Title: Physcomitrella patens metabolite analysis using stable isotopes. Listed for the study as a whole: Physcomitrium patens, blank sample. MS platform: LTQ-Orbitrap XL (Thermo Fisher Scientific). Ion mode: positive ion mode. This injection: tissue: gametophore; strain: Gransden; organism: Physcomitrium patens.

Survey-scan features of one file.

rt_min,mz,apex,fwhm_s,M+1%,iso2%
41.35,929.603,6.3e4,189,-,-
41.39,390.303,7.1e4,124,-,-
41.39,244.191,5.7e4,70,17,-
41.53,326.378,4.8e4,14,22,-
41.53,754.555,3.8e4,269,-,-
41.53,228.196,3.5e4,78,-,-
41.62,415.212,2.3e4,16,31,-
41.80,217.180,1.4e5,16,13,-
41.80,199.169,1.1e5,16,13,-
41.80,111.117,4.5e4,14,-,-
41.85,1128.346,5.3e4,98,-,-
41.85,536.165,3.8e4,381,-,-
41.89,1129.014,1.3e5,106,-,-
41.89,1130.685,3.1e4,98,25,-
41.89,386.363,3.0e4,13,19,-
41.94,787.448,1.6e4,19,36,-
41.94,847.764,1.6e4,76,-,-
41.98,583.415,5.2e4,16,45,80
41.98,587.423,1.9e4,16,38,-
42.03,847.012,2.1e4,98,-,-
42.12,1129.348,1.2e5,101,-,-
42.12,1128.680,9.8e4,106,105,-
42.12,933.634,9.0e4,269,37,-
42.12,1130.017,7.5e4,92,24,-
42.12,915.604,4.4e4,251,-,-
42.16,315.093,1.2e5,19,20,11
42.16,540.426,1.1e5,13,31,-
42.16,224.063,4.3e4,19,-,-
42.29,605.142,3.3e4,11,-,-
42.29,847.263,2.1e4,82,-,-
42.29,671.340,2.1e4,41,47,-
42.34,1130.351,5.0e4,106,-,-
42.34,546.356,2.6e4,16,30,-
42.39,381.243,2.1e4,143,-,-
42.39,668.413,2.0e4,17,37,49
42.43,181.122,1.6e4,17,-,-
42.48,591.498,9.1e4,256,-,-
42.48,213.148,8.8e4,14,10,-
42.48,753.551,8.3e4,259,-,-
42.48,846.762,1.6e4,65,-,-
42.62,496.340,8.5e4,16,26,-
42.84,280.264,4.4e4,14,12,-
42.89,281.248,2.0e4,249,-,-
42.98,480.309,6.6e4,13,22,-
42.98,728.425,2.7e4,54,-,-
43.02,808.570,3.8e4,38,44,-
43.02,812.578,1.9e4,64,49,-
43.07,693.388,2.3e4,59,-,-
43.11,546.356,1.6e4,19,-,-
43.16,678.471,6.0e4,54,34,9
43.16,312.363,5.6e4,16,20,-
43.16,393.352,4.7e4,91,28,-
43.16,748.476,4.5e4,27,36,47
43.16,592.502,3.4e4,254,-,-
43.16,810.574,2.9e4,40,-,-
43.20,558.364,8.0e4,13,30,-
43.20,485.288,3.2e4,35,26,-
43.20,698.484,1.7e4,433,-,-
43.25,689.426,1.0e5,13,34,10
43.25,886.516,9.7e4,13,54,17
43.25,523.327,8.5e4,13,32,6
43.25,527.373,7.7e4,13,33,-
43.25,851.479,5.3e4,13,43,15
43.25,379.284,3.4e4,11,17,-
43.25,287.237,3.2e4,13,19,-
43.25,869.490,3.0e4,13,47,-
43.25,541.337,2.9e4,13,-,-
43.25,313.274,1.6e4,61,-,-
43.33,713.426,2.6e4,13,38,-
43.38,499.327,1.0e5,13,26,-
43.38,534.364,8.4e4,13,25,-
43.38,355.285,2.9e4,13,21,-
43.38,517.338,2.0e4,13,33,-
43.42,343.227,2.1e4,27,23,-
43.42,279.159,2.0e4,16,-,-
43.51,280.264,3.6e4,16,-,-
43.51,618.377,2.2e4,24,26,-
43.60,886.516,5.4e4,13,44,13
43.60,689.426,3.3e4,15,-,-
43.60,848.501,1.6e4,18,39,-
43.64,527.373,3.1e4,13,-,-
43.64,851.479,1.8e4,15,-,-
43.73,558.364,1.0e5,13,31,5
43.73,379.284,4.3e4,13,19,-
43.73,541.337,4.1e4,13,25,-
43.73,726.470,1.6e4,40,45,-
43.77,642.377,1.6e4,21,39,-
43.81,343.227,2.6e4,16,23,-
43.81,345.231,1.6e4,13,29,-
43.86,468.441,1.5e5,13,33,4
43.86,280.264,5.2e4,24,16,-
43.90,848.616,2.5e4,232,-,-
43.95,436.451,1.9e4,16,29,-
43.99,534.364,2.3e4,16,29,-
43.99,355.284,1.7e4,14,-,-
44.04,354.319,5.3e4,319,20,-
44.04,519.139,2.3e4,304,-,-
44.08,867.474,7.1e4,14,47,15
44.08,849.463,3.0e4,14,48,-
44.13,102.091,1.3e5,8,-,-
44.13,522.356,9.1e4,19,24,-
44.13,884.501,7.4e4,14,48,16
44.13,200.201,3.3e4,14,-,-
44.13,703.405,2.1e4,14,36,-
44.13,705.421,1.8e4,16,49,-
44.22,690.470,2.9e4,62,47,11
44.27,958.646,3.5e4,122,53,18
44.27,840.568,2.3e4,14,44,-
44.27,779.567,1.7e4,114,-,-
44.31,762.492,4.4e4,44,48,-
44.31,668.533,3.8e4,229,-,-
44.40,956.621,5.5e4,58,34,-
44.45,825.485,6.9e4,14,44,38
44.45,842.511,6.3e4,16,41,51
44.45,884.501,5.7e4,14,44,-
44.45,796.542,2.9e4,16,45,-
44.45,849.463,2.3e4,14,-,-
44.45,663.432,2.0e4,11,36,31
44.49,867.474,4.2e4,14,58,17
44.49,506.325,2.4e4,16,27,-
44.49,811.572,1.6e4,188,-,-
44.58,775.536,1.3e5,52,45,13
44.58,610.372,1.2e5,16,31,26
44.58,937.589,7.3e4,55,52,-
44.58,829.583,5.6e4,223,54,-
44.58,685.481,4.5e4,508,45,-
44.58,617.514,2.4e4,101,-,-
44.58,757.525,2.3e4,52,45,18
44.63,667.530,8.7e4,237,-,-
44.63,752.516,5.2e4,14,45,13
44.63,345.282,4.4e4,660,-,-
44.63,711.496,2.8e4,483,-,-
44.63,672.468,2.3e4,438,-,-
44.63,959.570,2.1e4,63,65,27
44.63,363.289,1.9e4,193,28,-
44.63,706.465,1.6e4,30,-,-
44.68,797.489,1.7e4,14,49,44
44.72,636.424,3.7e4,30,38,11
44.72,391.263,2.1e4,14,25,-
44.72,461.330,1.7e4,218,-,-
44.77,787.510,2.4e4,94,-,-
44.81,708.489,6.8e4,14,34,-
44.86,327.078,2.9e4,14,-,-
44.91,568.457,1.5e5,14,33,-
44.91,572.437,1.7e4,14,-,-
45.00,664.463,7.6e4,14,36,7
45.00,786.507,5.3e4,88,-,-
45.00,658.416,4.1e4,17,42,16
45.00,605.368,2.1e4,17,26,-
45.00,623.379,2.1e4,17,-,-
45.09,522.355,4.4e4,25,25,-
45.09,267.172,4.1e4,17,11,-
45.09,297.242,2.3e4,546,15,-
45.14,528.411,2.2e4,14,-,-
45.18,552.330,3.4e4,19,24,-
45.18,709.392,2.6e4,50,33,-
45.18,842.511,2.3e4,17,46,44
45.18,825.484,1.7e4,14,47,33
45.23,620.437,7.9e4,14,35,7
45.28,279.126,7.4e4,285,9,-
45.28,912.531,2.5e4,14,49,-
45.28,624.387,2.3e4,17,36,25
45.28,297.262,2.1e4,30,-,-
45.28,715.442,1.7e4,17,45,-
45.32,697.480,4.0e4,430,-,-
45.32,484.384,2.5e4,14,26,-
45.32,341.316,2.2e4,28,21,-
45.37,671.465,5.9e4,441,-,-
45.41,576.411,1.1e5,11,25,3
45.41,273.258,7.1e4,42,19,-
45.51,296.258,1.1e5,30,-,-
45.51,327.300,3.7e4,28,23,-
45.55,874.516,2.7e4,19,45,24
45.55,839.479,2.2e4,19,40,-
45.55,440.358,2.0e4,17,-,-
45.60,329.287,4.2e4,468,-,-
45.60,810.492,3.1e4,28,47,34
45.60,804.539,1.6e4,36,40,35
45.65,888.532,1.1e5,14,52,19
45.65,691.442,9.9e4,11,37,12
45.65,529.389,7.0e4,11,33,-
45.65,532.385,6.0e4,14,22,-
45.65,853.495,4.6e4,14,47,18
45.65,912.532,2.0e4,14,-,-
45.65,871.505,1.8e4,14,59,-
45.69,316.285,6.2e4,17,19,-
45.69,437.374,3.4e4,14,28,-
45.69,335.258,2.4e4,168,26,-
45.74,729.421,4.6e4,11,47,-
45.83,102.091,1.0e5,17,-,-
45.83,488.358,5.3e4,14,23,-
45.88,820.584,3.8e4,107,-,-
45.88,688.491,3.6e4,458,-,-
45.88,714.507,2.6e4,349,-,-
45.92,235.169,2.6e4,14,-,-
45.97,444.332,3.0e4,14,-,-
45.97,745.416,2.4e4,14,-,-
46.06,296.259,4.4e4,14,11,-
46.06,327.301,1.6e4,14,-,-
46.11,705.421,5.5e4,11,34,11
